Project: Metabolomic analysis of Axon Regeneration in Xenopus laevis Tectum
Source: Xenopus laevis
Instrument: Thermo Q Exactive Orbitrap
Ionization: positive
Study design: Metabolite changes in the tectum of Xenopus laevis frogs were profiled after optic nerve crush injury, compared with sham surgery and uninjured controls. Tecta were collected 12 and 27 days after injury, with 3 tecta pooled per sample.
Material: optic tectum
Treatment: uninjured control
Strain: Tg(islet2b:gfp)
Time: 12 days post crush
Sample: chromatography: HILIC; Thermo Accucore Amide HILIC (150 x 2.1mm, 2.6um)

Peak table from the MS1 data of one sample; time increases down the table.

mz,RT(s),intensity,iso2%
580.359,207,8.4e4,-
248.221,208,9.8e5,-
200.165,208,7.1e5,-
555.352,208,6.7e5,-
86.097,208,6.0e5,-
746.568,208,4.1e5,-
195.149,208,3.9e5,-
772.619,208,3.8e5,-
136.112,208,3.7e5,-
84.507,208,2.6e5,-
214.181,208,2.2e5,-
622.406,208,2.1e5,-
620.435,208,2.0e5,-
608.383,208,1.7e5,-
700.453,208,1.2e5,-
742.572,208,1.1e5,-
770.604,208,1.1e5,-
690.541,208,1.0e5,-
634.406,208,9.7e4,-
140.143,208,9.2e4,-
600.882,208,8.8e4,-
820.610,208,8.3e4,-
83.057,210,2.6e5,-
81.393,210,2.0e5,-
622.394,214,2.8e5,-
600.381,214,2.3e5,-
259.143,214,1.6e5,-
385.377,217,9.5e4,-
880.509,218,9.3e5,28
528.307,218,4.1e5,-
219.148,218,3.5e5,-
464.312,218,3.5e5,-
126.128,218,3.0e5,-
236.150,218,2.1e5,-
481.310,218,1.7e5,-
210.148,218,1.4e5,-
101.107,218,1.3e5,-
504.307,218,1.2e5,-
530.322,218,1.1e5,-
84.284,218,1.1e5,-
76.380,218,9.8e4,-
428.372,218,8.6e4,-
73.934,218,8.5e4,-
245.128,221,1.2e5,-
100.114,221,9.9e4,-
184.073,223,2.0e5,-
478.291,224,1.2e5,-
480.307,225,6.6e5,-
570.354,225,4.2e5,-
482.322,225,3.7e5,-
454.291,225,3.2e5,-
155.117,225,2.6e5,-
754.974,225,2.4e5,-
452.276,225,1.9e5,-
546.354,225,1.9e5,-
493.649,225,1.7e5,-
883.529,225,1.6e5,-
181.133,225,1.5e5,-
78.826,225,1.1e5,-
572.369,225,9.9e4,-
171.149,226,2.2e5,-
84.058,227,6.6e5,-
525.362,227,8.9e4,-
94.065,229,1.9e5,-
102.126,230,9.4e4,-
146.117,231,6.6e5,-
710.947,231,2.0e5,-
88.112,231,1.8e5,-
836.540,231,1.3e5,-
166.122,231,8.4e4,-
101.116,232,9.5e5,-
524.369,232,8.8e5,-
520.338,232,8.1e5,12
537.675,232,7.7e5,-
508.659,232,2.9e5,-
799.000,232,2.7e5,-
808.582,232,2.6e5,-
776.987,232,2.5e5,-
508.338,232,2.1e5,-
127.086,232,1.9e5,-
571.357,232,1.6e5,-
144.138,232,1.1e5,-
98.097,233,1.4e5,-
167.154,234,1.3e5,-
159.112,234,1.2e5,-
732.961,235,2.5e5,-
102.130,235,1.3e5,-
553.353,235,1.2e5,-
820.010,236,1.1e6,-
842.023,236,1.1e6,-
567.025,236,7.3e5,-
538.009,236,5.8e5,-
842.524,236,5.6e5,-
522.999,236,5.5e5,-
508.324,236,4.7e5,-
152.056,236,4.2e5,-
468.307,236,3.8e5,-
143.118,236,2.6e5,-
538.343,236,2.5e5,-
412.208,236,2.2e5,-
492.307,236,1.8e5,-
493.983,236,1.7e5,-
508.374,236,1.5e5,-
518.322,236,1.2e5,-
315.263,236,1.0e5,-
542.286,236,1.0e5,-
552.350,237,8.3e5,-
167.117,237,5.4e5,-
269.087,237,4.5e5,-
127.123,237,1.7e5,-
168.122,237,1.2e5,-
538.678,237,9.4e4,-
103.125,237,8.8e4,-
422.192,237,8.6e4,-
83.056,238,2.5e5,-
597.379,238,9.5e4,-
885.547,239,1.0e6,-
581.701,239,6.9e5,-
907.560,239,5.5e5,-
611.052,239,4.9e5,-
596.711,239,4.6e5,-
626.061,239,3.7e5,-
930.576,239,2.9e5,-
568.028,239,1.5e5,-
345.310,239,1.3e5,-
931.078,239,1.2e5,-
112.095,239,1.1e5,-
88.610,239,9.8e4,-
384.177,239,8.6e4,-
164.091,243,2.1e5,-
83.056,244,2.7e5,-
640.737,245,2.5e5,-
103.095,245,1.5e5,-
625.727,246,2.9e5,-
596.376,247,5.2e5,-
611.386,247,3.9e5,-
597.045,247,3.0e5,-
158.117,247,1.3e5,-
669.753,247,1.2e5,-
222.169,248,5.5e5,-
553.019,248,2.6e5,-
580.407,248,1.9e5,-
195.098,248,1.8e5,-
865.039,248,1.7e5,-
170.128,248,1.7e5,-
102.130,248,1.4e5,-
626.396,248,1.4e5,-
130.097,248,1.3e5,-
317.279,248,1.0e5,-
929.574,249,4.6e5,-
952.088,249,3.1e5,-
554.391,249,2.3e5,-
641.071,249,1.6e5,-
952.589,249,1.4e5,-
790.605,249,1.1e5,-
247.209,249,1.0e5,-
620.390,249,9.3e4,-
246.206,253,6.3e5,-
296.209,253,3.2e5,-
973.599,253,2.5e5,-
524.297,253,2.0e5,-
135.015,253,2.0e5,-
655.078,253,2.0e5,-
572.297,253,1.8e5,-
552.375,253,1.6e5,-
546.281,253,1.2e5,-
295.128,253,1.0e5,-
699.104,253,8.8e4,-
626.730,253,8.7e4,-
298.206,253,8.4e4,-
203.183,254,9.6e5,-
114.111,254,5.2e5,-
640.402,254,2.8e5,-
182.128,254,2.4e5,-
322.240,254,2.2e5,-
115.087,254,1.9e5,-
160.133,254,1.9e5,-
995.612,254,1.4e5,-
154.093,254,1.0e5,-
317.149,254,9.0e4,-
320.288,254,8.6e4,-
83.056,255,2.5e5,-
83.069,255,1.4e5,-
684.429,255,9.5e4,-
117.113,256,6.4e5,-
176.139,256,9.5e4,-
176.128,256,8.4e4,-
119.126,257,7.7e5,-
951.586,257,2.4e5,-
655.412,257,1.8e5,-
352.181,257,1.8e5,-
224.175,257,1.2e5,-
130.122,257,1.1e5,-
212.152,257,1.0e5,-
496.265,257,1.0e5,-
135.091,257,8.5e4,-
100.087,258,1.0e6,-
97.076,258,7.5e5,-
155.087,258,7.1e5,-
153.102,258,5.7e5,-
123.092,258,2.2e5,-
85.076,258,1.7e5,-
99.092,258,1.3e5,-
178.122,258,9.1e4,-
129.102,259,8.5e5,-
254.159,259,6.1e5,-
168.113,259,4.1e5,-
141.102,259,3.7e5,-
212.137,259,2.0e5,-
427.244,259,1.9e5,-
183.112,259,1.4e5,-
89.079,259,1.4e5,-
171.112,259,1.2e5,-
70.066,259,1.0e5,-
210.138,259,1.0e5,-
130.086,259,1.0e5,-
284.169,259,8.7e4,-
170.123,259,8.6e4,-
91.113,261,8.3e5,-
114.091,262,1.1e5,-
138.091,263,8.5e4,-
206.077,265,8.9e4,-
139.086,266,6.6e5,-
521.334,266,3.4e5,-
168.126,266,3.1e5,-
485.357,266,2.7e5,-
225.071,266,1.8e5,-
278.066,266,1.6e5,-
284.206,266,1.5e5,-
236.129,266,1.2e5,-
254.140,266,1.2e5,-
165.050,266,1.2e5,-
132.081,266,1.1e5,-
246.169,266,1.1e5,-
190.107,266,1.1e5,-
358.206,266,9.2e4,-
664.461,266,8.6e4,-
150.077,266,8.5e4,-
238.164,266,8.3e4,-
87.056,267,1.9e5,-
72.081,268,5.7e5,-
178.107,268,3.0e5,-
84.081,268,2.2e5,-
98.043,268,1.6e5,-
151.096,268,1.1e5,-
119.144,268,8.9e4,-
131.081,269,3.2e5,-
157.097,269,2.4e5,-
160.096,269,1.9e5,-
296.242,269,1.7e5,-
109.076,269,1.4e5,-
296.209,269,1.0e5,-
441.331,269,9.1e4,-
100.076,269,9.0e4,-
196.003,270,5.9e5,-
134.117,270,2.9e5,-
240.180,270,2.7e5,-
222.054,270,2.6e5,-
237.030,270,2.0e5,-
169.097,270,1.7e5,-
169.133,270,1.1e5,-
278.232,270,8.8e4,-
205.097,271,6.0e5,-
208.117,272,6.2e5,-
134.081,272,3.4e5,-
181.028,272,3.2e5,-
206.102,272,2.5e5,-
168.123,272,1.9e5,-
238.128,272,1.7e5,-
176.091,272,1.5e5,-
116.071,272,1.1e5,-
200.022,273,1.5e5,-
104.096,273,1.3e5,-
241.049,274,7.6e5,-
101.071,274,3.6e5,-
124.076,274,2.2e5,-
196.144,274,1.3e5,-
207.112,274,1.2e5,-
79.990,275,6.0e5,-
298.185,275,8.6e4,-
85.040,276,8.8e4,-
90.092,277,7.9e5,-
79.030,277,1.7e5,-
112.076,277,1.3e5,-
115.050,277,9.1e4,-
108.081,278,9.0e4,-
124.097,279,2.1e5,-
84.058,280,6.1e5,-
82.066,280,2.3e5,-
731.957,280,1.5e5,-
85.067,280,1.0e5,-
323.224,281,1.0e6,-
120.081,281,2.2e5,-
199.001,281,1.7e5,-
196.205,281,1.5e5,-
148.133,282,3.0e5,-
148.114,282,2.4e5,-
260.043,282,1.1e5,-
197.000,283,2.2e5,-
124.112,283,1.4e5,-
107.060,283,8.8e4,-
103.058,284,1.6e5,-
77.071,285,1.6e5,-
110.096,285,8.7e4,-
122.096,288,3.5e5,-
76.076,289,8.9e4,-
104.079,290,4.0e5,-
143.081,290,2.1e5,-
115.123,290,1.8e5,-
79.990,291,6.5e5,-
253.211,291,2.6e5,-
104.088,291,2.2e5,-
104.128,291,1.4e5,-
104.084,291,1.4e5,-
256.024,291,1.0e5,-
149.082,291,9.7e4,-
147.117,291,8.6e4,-
243.183,292,7.9e5,-
207.206,292,6.0e5,-
205.097,292,3.0e5,-
222.054,292,1.4e5,-
336.273,292,1.1e5,-
332.330,293,7.3e5,-
245.180,293,3.5e5,-
273.166,293,3.0e5,-
298.309,293,2.9e5,-
360.361,293,2.5e5,-
133.105,293,2.3e5,-
775.482,293,2.0e5,-
753.469,293,1.9e5,-
842.023,293,1.8e5,-
819.507,293,1.5e5,-
261.130,293,1.2e5,-
476.305,293,9.3e4,-
84.058,294,7.1e5,-
173.128,294,2.2e5,-
789.409,294,1.4e5,-
87.711,294,9.8e4,-
87.712,294,9.6e4,-
104.071,295,1.1e5,-
240.143,296,1.9e5,-
192.122,296,8.9e4,-
75.100,297,8.3e5,-
146.980,297,7.2e5,-
137.118,297,5.7e5,-
96.064,297,4.3e5,-
120.102,297,3.2e5,-
176.164,297,3.0e5,-
182.190,297,2.6e5,-
196.205,297,2.2e5,-
301.284,297,1.9e5,-
324.150,297,1.0e5,-
731.958,297,9.2e4,-
337.145,297,9.1e4,-
164.128,297,8.9e4,-
104.079,299,3.8e5,-
104.096,299,3.3e5,-
74.098,300,1.1e5,-
179.148,301,7.1e5,-
104.118,302,5.0e5,-
232.115,302,4.5e5,-
104.096,302,4.4e5,-
243.183,302,4.2e5,-
104.115,302,3.1e5,-
104.113,302,2.5e5,-
104.099,302,2.4e5,-
217.104,302,2.1e5,-
104.119,302,1.8e5,-
104.122,302,1.7e5,-
104.079,303,4.2e5,-
104.136,303,2.5e5,-
203.223,303,1.9e5,-
265.111,303,1.6e5,-
298.310,303,1.4e5,-
215.125,303,1.1e5,-
112.896,303,9.0e4,-
121.016,304,6.4e5,-
195.122,307,1.7e5,-
118.123,311,1.2e6,-
90.977,311,1.1e6,-
166.107,311,8.0e5,-
111.092,311,5.3e5,-
332.330,311,3.8e5,-
106.951,311,3.6e5,-
96.922,311,3.4e5,-
176.164,311,3.2e5,-
273.167,311,3.1e5,-
158.964,311,3.0e5,-
80.948,311,2.8e5,-
256.299,311,2.8e5,-
304.299,311,2.5e5,-
207.206,311,2.4e5,-
86.097,311,2.3e5,-
174.938,311,2.1e5,-
182.086,311,1.9e5,-
298.310,311,1.8e5,-
104.992,311,1.7e5,-
233.078,311,1.5e5,-
313.198,311,1.4e5,-
122.925,311,1.4e5,-
